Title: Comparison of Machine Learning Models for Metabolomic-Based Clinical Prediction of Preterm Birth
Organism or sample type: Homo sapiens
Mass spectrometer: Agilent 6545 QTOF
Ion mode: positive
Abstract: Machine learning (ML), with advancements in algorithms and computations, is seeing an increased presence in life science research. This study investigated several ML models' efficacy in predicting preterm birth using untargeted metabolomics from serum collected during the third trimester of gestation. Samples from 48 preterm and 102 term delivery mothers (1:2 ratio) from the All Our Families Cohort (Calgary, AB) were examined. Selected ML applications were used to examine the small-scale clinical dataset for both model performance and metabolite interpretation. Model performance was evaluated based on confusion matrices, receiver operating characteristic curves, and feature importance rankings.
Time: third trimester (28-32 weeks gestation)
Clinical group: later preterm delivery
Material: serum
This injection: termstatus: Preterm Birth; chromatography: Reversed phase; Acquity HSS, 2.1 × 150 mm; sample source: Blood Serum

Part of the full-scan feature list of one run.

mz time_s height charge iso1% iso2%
557.339 474 5.5e2 - - -
623.389 474 4.0e2 - - -
359.239 474 9.7e2 - - -
513.313 474 7.1e2 - - -
322.200 474 4.5e2 - - -
92.503 475 2.8e2 - - -
207.135 475 1.3e3 - - -
535.827 475 3.5e2 - - -
106.004 475 3.1e2 - - -
579.853 475 2.8e2 - - -
513.814 475 4.2e2 - - -
491.801 475 3.6e2 - - -
309.166 476 4.0e2 - - -
469.287 476 7.8e2 2 51 -
557.840 476 3.5e2 - - -
231.907 476 3.4e2 - - -
177.007 476 3.2e2 - - -
110.008 476 2.8e2 - - -
158.519 476 7.1e2 - - -
295.151 476 4.1e2 - - -
404.268 476 3.6e2 - - -
180.963 477 6.8e2 - - -
150.513 477 5.0e2 - - -
162.038 477 4.9e2 - - -
328.151 477 4.1e2 - - -
319.988 477 3.8e2 - - -
182.984 477 3.1e2 - - -
179.014 477 8.9e2 - - -
258.534 477 8.8e2 - - -
459.068 477 8.2e2 1 32 -
302.998 477 8.0e2 - - -
315.213 477 5.5e2 - - -
150.016 477 1.1e3 - - -
219.047 477 1.0e3 - - -
491.313 477 9.4e2 - - -
178.014 477 8.7e2 - - -
238.020 477 7.8e2 - - -
236.073 477 4.0e2 - - -
305.910 477 3.8e2 - - -
171.026 477 3.7e2 - - -
175.024 477 2.8e2 - - -
321.166 478 1.0e3 - - -
129.001 478 6.7e2 - - -
249.109 478 5.7e2 - - -
263.160 478 2.8e2 - - -
180.012 478 3.6e2 - - -
288.920 478 2.5e2 - - -
385.220 479 5.8e2 - - -
447.776 479 4.1e2 - - -
367.210 479 5.6e2 - - -
212.088 479 6.4e2 - - -
172.169 480 6.4e2 - - -
286.274 480 1.0e3 - - -
214.917 480 4.2e2 - - -
243.941 480 2.7e2 - - -
425.260 480 5.6e2 - - -
249.145 481 5.1e2 - - -
277.140 481 7.1e2 - - -
294.203 482 3.9e2 - - -
167.013 482 4.7e2 - - -
274.273 482 3.4e2 - - -
110.008 483 3.6e2 - - -
356.881 483 3.1e2 - - -
265.104 483 3.0e2 - - -
143.959 483 2.9e2 - - -
247.130 483 5.3e2 - - -
420.197 483 3.4e2 - - -
225.148 483 2.7e2 - - -
103.955 484 4.1e2 - - -
288.920 484 3.3e2 - - -
87.925 484 3.0e2 - - -
943.988 484 3.0e2 - - -
209.153 485 5.8e2 - - -
192.942 485 2.7e2 - - -
289.141 485 5.9e2 - - -
332.182 485 4.2e2 - - -
226.951 485 2.8e2 - - -
243.941 486 2.9e2 - - -
277.921 486 2.5e2 - - -
307.187 486 6.5e2 - - -
321.145 486 3.7e2 - - -
178.122 486 4.9e2 - - -
353.193 486 3.0e2 - - -
220.935 486 2.6e2 - - -
305.910 487 3.1e2 - - -
385.220 487 4.9e2 - - -
367.210 487 3.9e2 - - -
356.881 487 2.8e2 - - -
212.088 488 6.5e2 - - -
425.213 488 4.2e2 - - -
417.245 488 3.5e2 - - -
461.271 488 2.7e2 - - -
221.151 488 5.8e2 - - -
231.908 488 3.1e2 - - -
265.104 488 3.0e2 - - -
255.156 489 1.2e3 - - -
184.003 489 4.1e2 - - -
192.943 489 2.6e2 - - -
140.951 489 2.4e2 - - -
177.006 489 3.5e2 - - -
302.268 489 3.3e2 - - -
64.016 490 3.3e2 - - -
369.223 490 9.8e2 - - -
286.273 490 8.0e2 - - -
243.940 490 3.2e2 - - -
233.114 491 3.5e2 - - -
285.065 491 4.7e2 - - -
630.386 491 3.1e2 - - -
373.218 492 3.9e2 - - -
299.182 492 3.1e2 - - -
224.096 492 3.0e2 - - -
472.301 492 5.8e2 - - -
140.951 492 2.9e2 - - -
450.320 492 2.9e2 - - -
414.299 493 3.2e2 - - -
263.161 493 1.3e3 - - -
262.177 493 5.7e2 - - -
143.958 493 3.2e2 - - -
110.008 494 3.2e2 - - -
608.372 494 4.1e2 - - -
87.924 494 3.2e2 - - -
299.146 494 6.7e2 - - -
253.140 495 6.9e2 - - -
213.148 495 6.0e2 - - -
233.150 495 4.4e2 - - -
586.861 495 3.0e2 - - -
275.123 495 3.9e2 - - -
140.951 495 3.3e2 - - -
630.385 495 3.0e2 - - -
192.943 495 2.8e2 - - -
96.960 496 9.0e2 - - -
387.178 496 5.0e2 - - -
189.091 496 3.7e2 - - -
396.240 496 3.6e2 - - -
258.278 496 3.2e2 - - -
356.881 496 2.6e2 - - -
425.135 496 7.0e2 - - -
155.570 496 5.3e2 - - -
404.206 496 3.8e2 - - -
70.493 496 3.5e2 - - -
542.835 496 3.1e2 - - -
564.347 496 4.7e2 2 68 -
586.359 497 4.3e2 - - -
207.135 497 4.2e2 - - -
92.503 497 3.6e2 - - -
130.966 497 2.9e2 - - -
182.985 497 2.5e2 - - -
231.907 497 2.9e2 - - -
405.187 498 1.4e3 1 21 -
542.333 498 5.3e2 - - -
351.215 498 5.2e2 - - -
220.934 498 2.9e2 - - -
259.130 498 2.7e2 - - -
285.205 498 9.6e2 - - -
303.215 498 6.5e2 - - -
347.179 498 3.1e2 - - -
335.182 499 8.0e2 - - -
191.599 499 5.6e2 - - -
374.226 499 3.6e2 - - -
943.988 499 2.8e2 - - -
111.020 499 2.6e2 - - -
173.172 499 7.9e2 - - -
520.320 500 5.6e2 2 63 -
198.185 500 3.3e2 - - -
288.920 500 2.7e2 - - -
64.016 500 3.0e2 - - -
106.005 502 2.9e2 - - -
254.120 502 1.3e3 - - -
311.145 502 5.2e2 - - -
156.965 502 2.9e2 - - -
224.604 502 5.2e2 - - -
351.215 503 1.0e3 1 38 -
476.294 503 5.1e2 - - -
305.910 503 3.3e2 - - -
498.307 503 4.9e2 2 49 -
333.166 503 5.7e2 - - -
386.252 503 5.3e2 - - -
453.178 503 3.1e2 - - -
231.907 503 2.8e2 - - -
637.410 504 4.9e2 - - -
251.163 504 4.3e2 - - -
277.178 504 3.6e2 - - -
593.385 504 8.6e2 - - -
681.436 504 3.8e2 - - -
367.171 504 8.6e2 - - -
275.161 505 3.8e2 - - -
307.048 505 7.3e2 - - -
467.166 505 6.7e2 - - -
172.051 505 4.1e2 - - -
454.281 505 3.7e2 - - -
114.502 505 3.7e2 - - -
549.359 505 1.0e3 1 30 -
360.177 505 9.4e2 - - -
90.976 505 4.8e2 - - -
299.182 506 1.0e3 - - -
103.955 506 3.8e2 - - -
432.268 507 3.0e2 - - -
243.941 507 2.3e2 - - -
505.333 508 1.4e3 - - -
255.157 508 4.3e2 - - -
251.126 508 4.3e2 - - -
439.229 508 4.1e2 - - -
186.981 508 3.0e2 - - -
437.192 508 1.0e3 - - -
92.006 508 2.8e2 - - -
506.336 509 3.7e2 - - -
272.294 510 4.6e2 - - -
220.935 510 2.6e2 - - -
70.493 510 3.0e2 - - -
462.310 510 4.3e2 - - -
112.956 510 4.1e2 - - -
226.951 511 3.1e2 - - -
445.198 511 3.0e2 - - -
339.177 512 6.2e2 - - -
209.153 512 1.3e3 - - -
331.150 512 4.6e2 - - -
110.008 512 4.0e2 - - -
213.096 512 8.9e2 - - -
121.088 512 5.5e2 - - -
231.136 512 4.9e2 - - -
140.951 512 2.8e2 - - -
305.910 512 2.7e2 - - -
943.988 512 2.6e2 - - -
122.097 513 8.0e2 - - -
233.609 513 6.5e2 - - -
332.314 513 2.8e2 - - -
356.882 513 2.6e2 - - -
615.380 514 3.8e2 - - -
303.155 514 3.3e2 - - -
221.151 515 8.8e2 - - -
177.006 515 2.7e2 - - -
64.015 515 3.7e2 - - -
491.299 515 3.4e2 - - -
231.907 515 2.6e2 - - -
439.228 515 6.1e2 - - -
395.202 516 7.5e2 - - -
469.286 517 5.0e2 - - -
286.142 517 3.9e2 - - -
308.125 517 8.5e2 - - -
78.999 517 3.8e2 - - -
111.020 517 3.0e2 - - -
207.135 517 3.0e2 - - -
305.909 517 2.7e2 - - -
195.583 518 7.1e2 - - -
252.123 519 3.9e2 - - -
571.354 519 3.5e2 - - -
92.006 519 2.9e2 - - -
350.986 519 7.9e2 - - -
251.163 519 6.9e2 - - -
332.315 519 3.8e2 - - -
165.573 519 3.2e2 - - -
348.989 520 7.2e2 - - -
239.125 520 6.9e2 - - -
447.273 520 5.4e2 2 47 -
186.956 521 1.2e3 - - -
373.255 521 9.5e2 - - -
226.951 521 2.6e2 - - -
345.202 522 7.8e2 - - -
164.078 522 7.6e2 - - -
257.175 522 7.2e2 - - -
407.202 522 3.9e2 - - -
184.591 522 9.6e2 - - -
271.190 522 6.1e2 - - -
373.153 522 4.6e2 - - -
425.260 523 6.6e2 - - -
70.494 523 3.2e2 - - -
138.980 523 3.1e2 - - -
549.343 523 3.0e2 - - -
316.187 523 7.4e2 - - -
335.181 523 2.7e2 - - -
200.106 524 1.0e3 - - -
330.298 524 7.2e2 - - -
425.763 524 3.8e2 - - -
403.749 524 3.3e2 - - -
363.176 524 8.1e2 - - -
235.166 525 3.7e2 - - -
72.937 525 3.4e2 - - -
195.582 525 9.5e2 - - -
379.171 525 3.5e2 - - -
242.284 525 2.6e2 - - -
381.233 526 7.6e2 - - -
403.247 526 6.4e2 - - -
279.156 527 4.9e2 - - -
527.328 527 3.5e2 - - -
110.008 527 3.3e2 - - -
739.479 527 3.5e2 - - -
111.020 527 3.5e2 - - -
505.316 527 2.9e2 - - -
295.152 528 4.4e2 - - -
100.956 528 3.2e2 - - -
78.999 528 2.6e2 - - -
369.226 528 6.8e2 - - -
351.215 528 3.7e2 - - -
407.182 528 3.1e2 - - -
329.228 529 6.9e2 - - -
696.457 529 2.6e2 - - -
163.586 530 7.0e2 - - -
453.244 530 4.6e2 - - -
70.494 530 3.3e2 - - -
288.920 530 2.8e2 - - -
431.260 530 3.5e2 - - -
156.965 530 2.9e2 - - -
231.907 530 2.4e2 - - -
331.141 531 4.2e2 - - -
233.587 531 8.0e2 - - -
254.099 531 4.7e2 - - -
160.562 531 4.6e2 - - -
226.951 532 3.0e2 - - -
695.453 532 7.0e2 - - -
339.213 532 7.0e2 - - -
652.430 532 3.7e2 - - -
64.016 532 3.5e2 - - -
100.076 532 2.7e2 - - -
140.951 533 3.2e2 - - -
277.177 533 2.8e2 - - -
122.963 534 3.6e2 - - -
92.006 534 3.2e2 - - -
87.925 534 3.0e2 - - -
651.427 535 9.6e2 - - -
138.979 535 3.7e2 - - -
78.999 535 2.9e2 - - -
316.187 535 1.2e3 - - -
325.161 535 7.3e2 - - -
335.181 536 8.6e2 - - -
359.219 536 4.1e2 - - -
64.016 536 2.8e2 - - -
167.013 536 4.4e2 - - -
231.907 536 2.9e2 - - -
299.080 536 1.0e3 - - -
271.086 536 5.8e2 - - -
197.084 536 5.2e2 - - -
323.146 536 3.8e2 - - -
297.110 536 3.1e2 - - -
278.208 537 1.3e3 - - -
157.083 537 1.2e3 - - -
241.177 537 1.2e3 - - -
331.150 537 5.9e2 - - -
411.204 537 4.4e2 - - -
365.192 537 4.0e2 - - -
244.128 537 3.9e2 - - -
341.155 537 4.7e2 - - -
314.304 537 2.8e2 - - -
425.213 537 1.3e3 1 25 -
238.111 537 4.8e2 - - -
327.192 537 4.6e2 - - -
140.951 537 3.8e2 - - -
235.166 537 3.5e2 - - -
608.404 538 4.5e2 - - -
297.145 538 6.8e2 - - -
209.189 538 4.9e2 - - -
542.333 538 4.1e2 - - -
380.254 538 8.5e2 - - -
92.006 538 3.7e2 - - -
159.963 538 2.8e2 - - -
226.951 539 3.0e2 - - -
305.910 539 3.1e2 - - -
234.148 540 4.4e2 - - -
247.595 540 3.4e2 - - -
227.082 540 8.1e2 - - -
119.086 540 6.5e2 - - -
520.320 540 6.0e2 - - -
558.418 541 2.1e2 - - -
490.289 541 5.6e2 - - -
329.207 541 3.3e2 - - -
295.189 542 4.2e2 - - -
805.411 542 3.6e2 - - -
253.631 542 7.1e2 - - -
323.160 542 5.8e2 - - -
186.185 542 4.7e2 - - -
369.226 542 1.0e3 - - -
569.328 542 3.3e2 - - -
498.308 543 8.8e2 - - -
497.270 543 3.1e2 - - -
224.604 543 5.3e2 - - -
520.823 543 3.9e2 - - -
247.167 544 4.8e2 - - -
214.917 544 3.7e2 - - -
286.310 544 3.7e2 - - -
476.294 544 9.7e2 2 53 -
498.809 544 4.9e2 - - -
92.005 544 4.2e2 - - -
78.999 544 4.1e2 - - -
239.162 544 3.0e2 - - -
564.378 544 4.6e2 - - -
451.803 545 3.4e2 - - -
335.181 546 3.3e2 - - -
72.937 546 4.1e2 - - -
454.783 547 6.3e2 - - -
520.351 547 5.3e2 - - -
138.980 547 2.9e2 - - -
190.159 547 1.2e3 - - -
235.165 547 3.0e2 - - -
197.594 547 3.7e2 - - -
274.180 548 9.4e2 - - -
64.015 548 3.5e2 - - -
305.910 548 3.0e2 - - -
323.153 548 3.9e2 - - -
307.223 548 2.7e2 - - -
454.281 548 1.3e3 - - -
323.157 548 3.7e2 - - -
